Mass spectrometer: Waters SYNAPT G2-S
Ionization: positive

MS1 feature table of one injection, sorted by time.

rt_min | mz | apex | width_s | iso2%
3.97 | 247.165 | 3.5e2 | 8 | -
3.97 | 169.133 | 3.1e2 | 23 | -
3.97 | 459.476 | 3.0e2 | 13 | -
3.97 | 258.275 | 2.2e2 | 10 | -
3.97 | 175.120 | 2.1e2 | 11 | -
3.97 | 241.154 | 1.6e2 | 25 | -
3.99 | 188.175 | 3.2e2 | 31 | -
3.99 | 138.054 | 2.8e2 | 13 | -
3.99 | 158.012 | 1.7e2 | 22 | -
3.99 | 143.019 | 1.4e2 | 5 | -
3.99 | 715.155 | 1.3e2 | 9 | -
4.00 | 126.055 | 2.8e2 | 15 | -
4.00 | 711.211 | 2.1e2 | 9 | -
4.00 | 710.193 | 1.8e2 | 9 | -
4.00 | 392.244 | 1.6e2 | 6 | -
4.00 | 225.009 | 1.4e2 | 7 | -
4.00 | 206.101 | 1.4e2 | 8 | -
4.02 | 240.986 | 3.5e2 | 20 | -
4.02 | 758.230 | 3.1e2 | 9 | -
4.02 | 348.322 | 2.9e2 | 32 | -
4.02 | 429.239 | 1.7e2 | 14 | -
4.02 | 338.969 | 1.6e2 | 4 | -
4.04 | 188.102 | 4.4e2 | 5 | -
4.04 | 229.153 | 3.7e2 | 14 | -
4.04 | 326.375 | 1.7e2 | 16 | -
4.07 | 710.209 | 3.2e2 | 12 | -
4.07 | 693.179 | 2.9e2 | 9 | -
4.07 | 141.065 | 2.8e2 | 5 | -
4.07 | 136.930 | 1.4e2 | 8 | -
4.10 | 101.008 | 2.1e2 | 25 | -
4.10 | 180.978 | 1.9e2 | 14 | -
4.10 | 194.154 | 1.6e2 | 7 | -
4.12 | 359.238 | 4.3e2 | 7 | -
4.12 | 360.956 | 3.7e2 | 10 | -
4.12 | 253.047 | 3.4e2 | 5 | -
4.12 | 332.953 | 1.6e2 | 9 | -
4.14 | 164.929 | 4.1e2 | 5 | -
4.14 | 715.157 | 3.5e2 | 5 | -
4.14 | 368.945 | 2.8e2 | 4 | -
4.14 | 220.969 | 2.7e2 | 6 | -
4.14 | 423.199 | 2.1e2 | 6 | -
4.14 | 308.933 | 2.1e2 | 4 | -
4.14 | 146.164 | 1.9e2 | 8 | -
4.14 | 133.023 | 1.7e2 | 4 | -
4.14 | 335.342 | 1.4e2 | 17 | -
4.14 | 164.993 | 1.3e2 | 7 | -
4.14 | 301.073 | 1.3e2 | 5 | -
4.15 | 302.972 | 3.8e2 | 5 | -
4.15 | 217.103 | 3.1e2 | 11 | -
4.15 | 156.148 | 2.6e2 | 8 | -
4.15 | 326.380 | 2.0e2 | 14 | -
4.17 | 273.166 | 1.7e2 | 7 | -
4.20 | 338.967 | 1.5e2 | 17 | -
4.22 | 204.134 | 4.4e2 | 13 | -
4.22 | 101.008 | 1.2e2 | 9 | -
4.24 | 160.901 | 1.8e2 | 30 | -
4.26 | 610.179 | 2.6e2 | 23 | -
4.27 | 516.536 | 1.4e2 | 35 | -
4.29 | 362.364 | 3.1e2 | 8 | -
4.29 | 241.271 | 2.8e2 | 37 | -
4.29 | 710.189 | 1.4e2 | 11 | -
4.31 | 800.235 | 1.4e2 | 14 | -
4.34 | 139.123 | 1.9e2 | 29 | -
4.34 | 312.190 | 1.7e2 | 22 | -
4.34 | 158.996 | 1.2e2 | 11 | -
4.35 | 156.150 | 3.9e2 | 8 | -
4.35 | 270.180 | 3.1e2 | 6 | -
4.35 | 234.182 | 1.8e2 | 7 | -
4.35 | 169.130 | 1.5e2 | 8 | -
4.37 | 217.106 | 3.4e2 | 10 | -
4.37 | 132.101 | 3.0e2 | 6 | -
4.37 | 359.241 | 2.8e2 | 11 | -
4.37 | 136.931 | 1.8e2 | 12 | -
4.37 | 355.067 | 1.7e2 | 6 | -
4.37 | 169.136 | 1.7e2 | 8 | -
4.37 | 429.238 | 1.4e2 | 23 | -
4.39 | 247.165 | 4.3e2 | 12 | -
4.39 | 138.054 | 3.2e2 | 22 | -
4.39 | 835.233 | 2.9e2 | 20 | -
4.39 | 294.171 | 2.6e2 | 9 | -
4.39 | 125.106 | 2.1e2 | 9 | -
4.39 | 226.180 | 1.8e2 | 17 | -
4.40 | 187.124 | 1.6e2 | 14 | -
4.40 | 392.245 | 1.4e2 | 18 | -
4.40 | 199.178 | 1.3e2 | 12 | -
4.40 | 281.048 | 1.2e2 | 9 | -
4.42 | 693.171 | 2.3e2 | 33 | -
4.42 | 801.237 | 2.0e2 | 8 | -
4.42 | 183.193 | 1.9e2 | 22 | -
4.42 | 240.987 | 1.8e2 | 16 | -
4.42 | 711.212 | 1.8e2 | 13 | -
4.42 | 388.393 | 1.8e2 | 15 | -
4.42 | 209.153 | 1.6e2 | 5 | -
4.42 | 423.195 | 1.5e2 | 31 | -
4.42 | 166.096 | 1.2e2 | 12 | -
4.42 | 112.895 | 1.2e2 | 9 | -
4.42 | 715.158 | 1.2e2 | 16 | -
4.44 | 687.200 | 3.2e2 | 11 | -
4.44 | 354.278 | 2.7e2 | 12 | -
4.44 | 375.092 | 2.3e2 | 10 | -
4.44 | 165.112 | 2.2e2 | 21 | -
4.44 | 275.106 | 2.2e2 | 9 | -
4.44 | 194.153 | 2.0e2 | 14 | -
4.44 | 375.210 | 1.9e2 | 5 | -
4.44 | 288.085 | 1.9e2 | 7 | -
4.44 | 146.117 | 1.7e2 | 4 | -
4.46 | 110.071 | 4.3e2 | 4 | -
4.46 | 169.133 | 4.2e2 | 29 | -
4.46 | 152.082 | 1.9e2 | 6 | -
4.46 | 181.168 | 1.9e2 | 45 | -
4.46 | 230.246 | 1.8e2 | 21 | -
4.46 | 242.283 | 1.6e2 | 13 | -
4.46 | 107.061 | 1.4e2 | 14 | -
4.47 | 354.286 | 2.9e2 | 10 | -
4.47 | 129.102 | 2.6e2 | 14 | -
4.47 | 346.307 | 2.4e2 | 14 | -
4.47 | 304.163 | 1.4e2 | 6 | -
4.49 | 241.268 | 2.6e2 | 13 | -
4.49 | 149.025 | 2.3e2 | 10 | -
4.49 | 258.279 | 2.0e2 | 25 | -
4.49 | 213.113 | 1.9e2 | 14 | -
4.49 | 459.483 | 1.2e2 | 8 | -
4.51 | 142.035 | 2.4e2 | 6 | -
4.51 | 207.123 | 1.6e2 | 7 | -
4.51 | 100.075 | 1.5e2 | 10 | -
4.52 | 217.105 | 3.4e2 | 19 | -
4.52 | 759.205 | 2.7e2 | 11 | -
4.52 | 173.079 | 2.3e2 | 15 | -
4.52 | 399.246 | 1.9e2 | 7 | -
4.52 | 189.114 | 1.7e2 | 18 | -
4.54 | 241.154 | 2.6e2 | 14 | -
4.54 | 376.355 | 2.2e2 | 10 | -
4.54 | 125.071 | 1.9e2 | 16 | -
4.54 | 536.162 | 1.4e2 | 12 | -
4.54 | 320.294 | 1.4e2 | 19 | -
4.56 | 687.190 | 2.4e2 | 24 | -
4.56 | 175.132 | 2.3e2 | 44 | -
4.56 | 388.391 | 2.1e2 | 12 | -
4.56 | 681.488 | 1.3e2 | 9 | -
4.58 | 762.209 | 2.2e2 | 17 | -
4.58 | 148.087 | 1.9e2 | 24 | -
4.58 | 267.134 | 1.7e2 | 8 | -
4.58 | 101.009 | 1.5e2 | 18 | -
4.58 | 231.064 | 1.2e2 | 10 | -
4.60 | 127.049 | 2.5e2 | 7 | -
4.60 | 359.121 | 1.9e2 | 17 | -
4.60 | 335.339 | 1.7e2 | 36 | -
4.64 | 298.145 | 4.4e2 | 37 | -
4.64 | 268.299 | 4.1e2 | 18 | -
4.66 | 223.106 | 3.5e2 | 8 | -
4.66 | 612.180 | 2.0e2 | 7 | -
4.66 | 637.971 | 1.3e2 | 8 | -
4.67 | 611.183 | 2.6e2 | 4 | -
4.67 | 399.250 | 1.8e2 | 14 | -
4.69 | 231.123 | 1.3e2 | 25 | -
4.71 | 190.119 | 2.4e2 | 5 | -
4.71 | 487.499 | 2.2e2 | 9 | -
4.72 | 459.474 | 2.6e2 | 8 | -
4.74 | 762.217 | 2.2e2 | 15 | -
4.74 | 155.083 | 1.8e2 | 11 | -
4.74 | 187.124 | 1.4e2 | 10 | -
4.76 | 610.184 | 3.1e2 | 18 | -
4.76 | 148.086 | 2.0e2 | 7 | -
4.78 | 189.113 | 1.2e2 | 8 | -
4.79 | 230.139 | 3.7e2 | 11 | -
4.79 | 144.926 | 2.2e2 | 14 | -
4.79 | 693.176 | 2.1e2 | 31 | -
4.79 | 199.191 | 1.7e2 | 9 | -
4.79 | 799.246 | 1.7e2 | 50 | -
4.79 | 392.244 | 1.6e2 | 16 | -
4.79 | 280.100 | 1.4e2 | 6 | -
4.81 | 710.195 | 2.9e2 | 11 | -
4.81 | 230.249 | 2.0e2 | 20 | -
4.81 | 126.022 | 1.9e2 | 10 | -
4.81 | 125.071 | 1.3e2 | 21 | -
4.81 | 176.875 | 1.3e2 | 21 | -
4.83 | 294.173 | 1.9e2 | 25 | -
4.83 | 126.078 | 1.2e2 | 10 | -
4.84 | 142.035 | 2.0e2 | 13 | -
4.84 | 352.215 | 1.6e2 | 11 | -
4.84 | 551.631 | 1.5e2 | 12 | -
4.84 | 258.276 | 1.3e2 | 10 | -
4.84 | 281.089 | 1.2e2 | 11 | -
4.87 | 388.391 | 2.2e2 | 9 | -
4.87 | 346.310 | 1.7e2 | 20 | -
4.87 | 181.108 | 1.7e2 | 10 | -
4.87 | 759.200 | 1.5e2 | 6 | -
4.87 | 375.090 | 1.2e2 | 8 | -
4.89 | 267.132 | 1.8e2 | 13 | -
4.89 | 376.358 | 1.7e2 | 6 | -
4.91 | 100.076 | 1.4e2 | 4 | -
4.91 | 163.096 | 1.2e2 | 10 | -
4.92 | 614.478 | 1.3e2 | 17 | -
4.94 | 487.505 | 3.1e2 | 14 | -
4.94 | 273.169 | 2.1e2 | 18 | -
4.94 | 125.026 | 2.0e2 | 17 | -
4.94 | 247.168 | 1.6e2 | 9 | -
4.94 | 114.065 | 1.3e2 | 5 | -
4.96 | 761.215 | 3.8e2 | 20 | -
4.96 | 159.007 | 1.5e2 | 6 | -
4.96 | 658.509 | 1.4e2 | 10 | -
4.99 | 306.309 | 2.3e2 | 7 | -
4.99 | 429.238 | 1.6e2 | 13 | -
5.01 | 751.218 | 4.3e2 | 6 | -
5.01 | 139.122 | 2.4e2 | 18 | -
5.01 | 835.238 | 2.2e2 | 20 | -
5.01 | 275.106 | 2.2e2 | 11 | -
5.01 | 156.149 | 1.8e2 | 12 | -
5.03 | 459.477 | 3.4e2 | 10 | -
5.03 | 362.369 | 3.1e2 | 10 | -
5.03 | 515.528 | 1.9e2 | 8 | -
5.03 | 188.173 | 1.8e2 | 6 | -
5.03 | 283.172 | 1.2e2 | 15 | -
5.04 | 227.109 | 1.9e2 | 11 | -
5.04 | 320.290 | 1.2e2 | 6 | -
5.06 | 335.340 | 2.7e2 | 6 | -
5.06 | 799.236 | 1.6e2 | 7 | -
5.08 | 129.102 | 2.4e2 | 11 | -
5.08 | 129.139 | 1.7e2 | 7 | -
5.10 | 611.181 | 2.5e2 | 21 | -
5.10 | 388.389 | 1.5e2 | 21 | -
5.11 | 230.246 | 1.8e2 | 30 | -
5.14 | 326.377 | 2.8e2 | 11 | -
5.14 | 143.030 | 2.3e2 | 9 | -
5.14 | 199.179 | 2.1e2 | 4 | -
5.14 | 209.153 | 2.1e2 | 20 | -
5.14 | 195.120 | 1.7e2 | 11 | -
5.14 | 836.226 | 1.6e2 | 10 | -
5.14 | 150.113 | 1.5e2 | 9 | -
5.14 | 294.171 | 1.3e2 | 31 | -
5.14 | 175.130 | 1.3e2 | 9 | -
5.16 | 230.138 | 3.7e2 | 6 | -
5.16 | 280.096 | 3.0e2 | 11 | -
5.16 | 125.107 | 2.2e2 | 28 | -
5.16 | 423.195 | 1.7e2 | 26 | -
5.16 | 686.185 | 1.4e2 | 9 | -
5.18 | 268.299 | 3.4e2 | 37 | -
5.19 | 104.070 | 4.0e2 | 4 | -
5.19 | 285.331 | 3.3e2 | 9 | -
5.19 | 129.065 | 2.9e2 | 6 | -
5.19 | 180.102 | 2.2e2 | 5 | -
5.19 | 258.279 | 1.7e2 | 25 | -
5.19 | 309.163 | 1.7e2 | 17 | -
5.19 | 125.070 | 1.7e2 | 8 | -
5.19 | 376.357 | 1.4e2 | 26 | -
5.19 | 112.895 | 1.3e2 | 9 | -
5.19 | 210.184 | 1.3e2 | 10 | -
5.21 | 362.367 | 4.2e2 | 7 | -
5.21 | 253.156 | 3.8e2 | 5 | -
5.21 | 210.111 | 3.6e2 | 10 | -
5.21 | 487.502 | 3.3e2 | 13 | -
5.21 | 164.071 | 1.5e2 | 8 | -
5.23 | 253.150 | 2.8e2 | 7 | -
5.23 | 835.234 | 2.3e2 | 4 | -
5.23 | 359.237 | 1.9e2 | 13 | -
5.23 | 261.144 | 1.6e2 | 7 | -
5.23 | 187.125 | 1.3e2 | 12 | -
5.24 | 752.233 | 4.0e2 | 21 | -
5.24 | 194.154 | 2.6e2 | 6 | -
5.24 | 430.159 | 2.4e2 | 11 | -
5.24 | 413.265 | 2.0e2 | 17 | -
5.24 | 148.086 | 1.7e2 | 15 | -
5.24 | 254.102 | 1.5e2 | 15 | -
5.24 | 612.174 | 1.5e2 | 12 | -
5.26 | 446.133 | 3.4e2 | 4 | -
5.26 | 267.133 | 2.4e2 | 13 | -
5.26 | 288.088 | 1.8e2 | 11 | -
5.26 | 281.049 | 1.8e2 | 5 | -
5.26 | 234.181 | 1.5e2 | 9 | -
5.26 | 367.112 | 1.3e2 | 5 | -
5.28 | 359.124 | 3.7e2 | 13 | -
5.28 | 145.048 | 3.4e2 | 4 | -
5.28 | 402.095 | 2.4e2 | 8 | -
5.28 | 310.170 | 1.3e2 | 13 | -
5.30 | 226.179 | 2.3e2 | 20 | -
5.30 | 199.178 | 1.2e2 | 11 | -
5.31 | 230.244 | 1.8e2 | 12 | -
5.31 | 181.169 | 1.7e2 | 24 | -
5.33 | 138.054 | 3.6e2 | 22 | -
5.33 | 536.163 | 2.0e2 | 7 | -
5.33 | 335.339 | 1.9e2 | 9 | -
5.33 | 348.328 | 1.9e2 | 10 | -
5.33 | 346.309 | 1.7e2 | 17 | -
5.35 | 217.105 | 3.3e2 | 6 | -
5.35 | 362.362 | 2.6e2 | 10 | -
5.35 | 693.166 | 1.3e2 | 9 | -
5.36 | 170.080 | 2.3e2 | 68 | -
5.36 | 694.180 | 1.6e2 | 10 | -
5.36 | 175.132 | 1.5e2 | 12 | -
5.36 | 506.277 | 1.3e2 | 21 | -
5.38 | 230.141 | 2.9e2 | 7 | -
5.38 | 176.873 | 1.5e2 | 9 | -
5.41 | 751.240 | 2.2e2 | 21 | -
5.41 | 174.088 | 1.6e2 | 8 | -
5.43 | 834.244 | 2.2e2 | 7 | -
5.43 | 375.099 | 1.9e2 | 10 | -
5.43 | 836.235 | 1.8e2 | 21 | -
5.43 | 496.415 | 1.3e2 | 10 | -
5.43 | 320.292 | 1.2e2 | 7 | -
5.44 | 687.205 | 1.7e2 | 17 | -
5.46 | 761.211 | 2.5e2 | 8 | -
5.46 | 173.077 | 2.0e2 | 15 | -
5.46 | 241.153 | 1.4e2 | 7 | -
5.48 | 126.055 | 2.8e2 | 11 | -
5.48 | 100.075 | 1.6e2 | 7 | -
5.48 | 281.087 | 1.2e2 | 9 | -
5.50 | 258.277 | 2.5e2 | 25 | -
5.50 | 359.121 | 2.2e2 | 6 | -
5.50 | 194.152 | 2.0e2 | 15 | -
5.50 | 150.112 | 1.8e2 | 7 | -
5.51 | 306.303 | 4.5e2 | 10 | -
5.51 | 212.239 | 3.1e2 | 15 | -
5.51 | 611.177 | 2.6e2 | 12 | -
5.51 | 230.249 | 1.9e2 | 8 | -
5.51 | 174.090 | 1.8e2 | 15 | -
5.51 | 319.126 | 1.2e2 | 10 | -
5.53 | 127.051 | 1.7e2 | 5 | -
5.53 | 187.124 | 1.5e2 | 9 | -
5.53 | 180.103 | 1.2e2 | 11 | -
5.55 | 268.298 | 3.3e2 | 31 | -
5.55 | 199.180 | 1.9e2 | 16 | -
5.55 | 130.086 | 1.5e2 | 16 | -
5.55 | 166.085 | 1.4e2 | 17 | -
5.56 | 550.625 | 2.6e2 | 41 | -
5.56 | 762.223 | 1.6e2 | 9 | -
5.58 | 693.168 | 1.5e2 | 8 | -
5.60 | 388.393 | 1.5e2 | 16 | -
5.60 | 132.101 | 1.4e2 | 11 | -
5.62 | 761.215 | 3.5e2 | 40 | -
5.63 | 275.104 | 2.2e2 | 13 | -
5.63 | 175.120 | 1.5e2 | 22 | -
5.63 | 335.338 | 1.4e2 | 21 | -
5.65 | 176.128 | 4.1e2 | 5 | -
5.65 | 112.112 | 1.5e2 | 8 | -
5.68 | 799.241 | 1.8e2 | 15 | -
5.68 | 221.085 | 1.2e2 | 10 | -
5.68 | 348.318 | 1.2e2 | 16 | -
5.70 | 375.097 | 3.3e2 | 12 | -
5.70 | 413.266 | 2.3e2 | 9 | -
5.70 | 212.089 | 1.2e2 | 9 | -
5.71 | 281.049 | 1.4e2 | 24 | -
5.73 | 833.248 | 2.0e2 | 8 | -
5.73 | 234.180 | 1.6e2 | 14 | -
5.73 | 506.275 | 1.2e2 | 16 | -
5.75 | 182.190 | 4.5e2 | 31 | -
5.75 | 111.091 | 4.3e2 | 8 | -
5.75 | 375.211 | 1.3e2 | 29 | -
5.75 | 837.230 | 1.3e2 | 17 | -
5.76 | 326.377 | 2.4e2 | 9 | -
5.76 | 130.085 | 1.9e2 | 7 | -
5.76 | 402.096 | 1.6e2 | 9 | -
5.76 | 125.026 | 1.4e2 | 16 | -
5.78 | 101.059 | 4.4e2 | 7 | -
5.78 | 166.097 | 1.8e2 | 21 | -
5.78 | 267.135 | 1.2e2 | 7 | -
5.80 | 752.233 | 2.7e2 | 7 | -
5.80 | 170.080 | 2.6e2 | 24 | -
5.82 | 761.197 | 1.9e2 | 9 | -
5.82 | 242.285 | 1.3e2 | 15 | -
5.83 | 326.373 | 2.3e2 | 4 | -
5.83 | 658.507 | 1.2e2 | 13 | -
5.83 | 143.031 | 1.2e2 | 19 | -
5.85 | 103.075 | 2.6e2 | 7 | -
5.85 | 611.182 | 2.0e2 | 30 | -
5.85 | 281.087 | 1.4e2 | 12 | -
5.85 | 299.145 | 1.3e2 | 7 | -
5.87 | 836.227 | 2.8e2 | 11 | -
5.87 | 145.049 | 2.8e2 | 4 | -
5.87 | 487.501 | 2.4e2 | 7 | -
5.88 | 710.203 | 4.5e2 | 19 | -
5.88 | 346.307 | 2.1e2 | 22 | -
5.88 | 446.133 | 1.4e2 | 19 | -
5.88 | 612.180 | 1.3e2 | 10 | -
5.88 | 355.067 | 1.3e2 | 19 | -
5.88 | 296.157 | 1.2e2 | 10 | -
5.90 | 230.141 | 2.7e2 | 8 | -
5.90 | 258.280 | 2.2e2 | 33 | -
5.90 | 430.157 | 1.5e2 | 25 | -
5.90 | 294.170 | 1.2e2 | 19 | -
5.92 | 459.476 | 3.5e2 | 4 | -
5.92 | 693.176 | 2.9e2 | 9 | -
5.92 | 129.101 | 2.8e2 | 13 | -
5.92 | 165.112 | 2.6e2 | 7 | -
5.92 | 266.161 | 2.0e2 | 7 | -
5.92 | 231.124 | 1.3e2 | 30 | -
5.92 | 188.175 | 1.3e2 | 33 | -
5.95 | 362.365 | 3.7e2 | 17 | -
5.95 | 254.102 | 3.2e2 | 14 | -
5.95 | 178.085 | 1.3e2 | 10 | -
5.96 | 247.165 | 3.5e2 | 7 | -
5.96 | 275.104 | 1.9e2 | 28 | -
5.96 | 176.874 | 1.9e2 | 10 | -
5.96 | 800.242 | 1.9e2 | 16 | -
5.96 | 423.197 | 1.7e2 | 7 | -
5.98 | 832.247 | 2.5e2 | 9 | -
6.00 | 459.471 | 3.5e2 | 9 | -
6.00 | 687.205 | 2.1e2 | 24 | -
6.02 | 610.180 | 3.4e2 | 6 | -
6.03 | 299.152 | 1.4e2 | 13 | -
6.03 | 187.127 | 1.2e2 | 8 | -
